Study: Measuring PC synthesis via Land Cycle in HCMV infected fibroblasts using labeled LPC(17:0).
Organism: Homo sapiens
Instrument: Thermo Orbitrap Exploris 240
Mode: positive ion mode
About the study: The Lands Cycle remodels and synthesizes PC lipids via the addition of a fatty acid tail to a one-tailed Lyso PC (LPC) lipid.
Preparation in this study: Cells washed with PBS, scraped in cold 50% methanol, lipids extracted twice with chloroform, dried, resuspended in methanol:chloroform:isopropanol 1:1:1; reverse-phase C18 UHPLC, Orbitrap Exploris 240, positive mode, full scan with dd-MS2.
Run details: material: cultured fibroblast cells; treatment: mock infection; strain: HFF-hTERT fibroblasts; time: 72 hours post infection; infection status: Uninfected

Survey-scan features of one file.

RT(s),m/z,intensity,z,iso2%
1629,503.3560,4.0e4,-,-
1630,702.2137,8.8e4,1,51
1632,385.4154,5.1e4,-,-
1633,483.3467,9.8e4,-,-
1633,437.3237,5.3e4,-,-
1633,497.3817,4.1e4,-,-
1633,462.1465,4.0e4,-,-
1633,381.1674,1.6e5,-,-
1634,440.3021,4.0e4,-,-
1635,306.2768,3.0e5,1,-
1635,397.3314,8.4e4,-,-
1635,382.3010,8.3e4,-,-
1635,670.5981,6.3e4,1,-
1635,397.2917,5.3e4,-,-
1636,310.3105,6.8e4,-,-
1636,569.3666,4.1e4,-,-
1637,381.2976,3.4e5,-,-
1637,341.3050,1.6e5,-,-
1637,359.3156,1.3e5,-,-
1637,363.2530,5.3e4,-,-
1637,907.2602,4.5e4,1,-
1638,441.2248,2.8e5,-,-
1638,431.1694,4.1e4,-,-
1638,419.2429,5.9e4,-,-
1638,469.2196,5.4e4,-,-
1638,906.2598,4.0e4,-,-
1638,355.2520,3.9e4,-,-
1640,488.3007,4.2e4,-,-
1641,776.2323,7.3e4,-,-
1641,777.2331,5.9e4,-,-
1642,404.2068,1.3e5,-,-
1642,377.2153,9.7e4,1,-
1642,520.3632,8.6e4,-,-
1642,460.3058,6.9e4,-,-
1642,422.2174,6.7e4,-,-
1642,778.2310,5.6e4,1,-
1642,336.3260,5.5e4,-,-
1645,395.2260,9.8e4,-,-
1645,521.4394,4.1e4,-,-
1646,559.4761,5.3e4,-,-
1647,494.4112,3.3e5,-,-
1647,474.3789,5.5e4,-,-
1647,429.2402,1.1e5,-,-
1647,465.3767,7.2e4,-,-
1648,442.2282,8.4e4,-,-
1648,405.2103,4.0e4,-,-
1649,280.1624,9.0e4,-,-
1650,465.3550,4.9e4,-,-
1650,435.3217,1.7e5,1,-
1650,558.4727,1.1e5,-,-
1650,436.3424,4.9e4,-,-
1650,495.4140,4.0e4,-,-
1650,430.2435,4.0e4,-,-
1650,225.0429,3.9e4,-,-
1651,394.2225,3.7e5,-,-
1651,436.2694,2.8e5,1,-
1651,464.3733,2.1e5,-,-
1651,209.1172,1.9e5,-,-
1651,803.5429,1.8e5,1,16
1651,489.2247,1.8e5,1,-
1651,472.4359,1.3e5,1,-
1651,490.3890,9.6e4,1,-
1651,261.1484,8.0e4,1,-
1651,425.3626,7.3e4,-,-
1651,798.5880,5.8e4,-,-
1651,409.1622,5.7e4,-,-
1651,602.4470,4.6e4,-,-
1651,773.2741,3.9e4,-,-
1652,371.3156,3.2e5,1,-
1652,312.3261,1.4e5,-,-
1652,535.3969,5.2e4,-,-
1652,563.4285,4.4e4,-,-
1653,376.2119,3.6e5,-,-
1653,427.1726,9.2e4,-,-
1653,835.2395,6.0e4,-,-
1653,313.3295,4.1e4,-,-
1655,400.1813,1.2e5,1,-
1655,614.5355,9.7e4,-,-
1655,850.2511,6.4e4,1,59
1656,360.3237,3.3e5,1,-
1656,439.4623,2.9e5,1,6
1656,321.3153,1.1e5,1,-
1656,642.5667,8.1e4,-,-
1656,303.3046,4.9e4,-,-
1656,425.4464,4.3e4,-,-
1656,212.2009,4.2e4,-,-
1658,489.3130,2.3e5,1,-
1658,590.4335,5.7e4,1,-
1661,530.4415,1.1e5,1,-
1661,615.5389,4.1e4,-,-
1662,520.4361,4.1e5,1,5
1662,506.4204,9.4e4,1,-
1662,568.3632,8.0e4,-,-
1663,420.3191,1.8e5,-,-
1663,382.1708,4.7e4,-,-
1664,442.3015,7.9e4,1,-
1664,366.3731,2.3e5,1,-
1665,441.2976,2.9e5,-,-
1667,369.3000,1.5e5,-,-
1669,586.5043,2.0e5,1,10
1669,507.3657,1.7e5,1,5
1669,341.2687,9.9e4,-,-
1670,502.4104,3.4e5,1,5
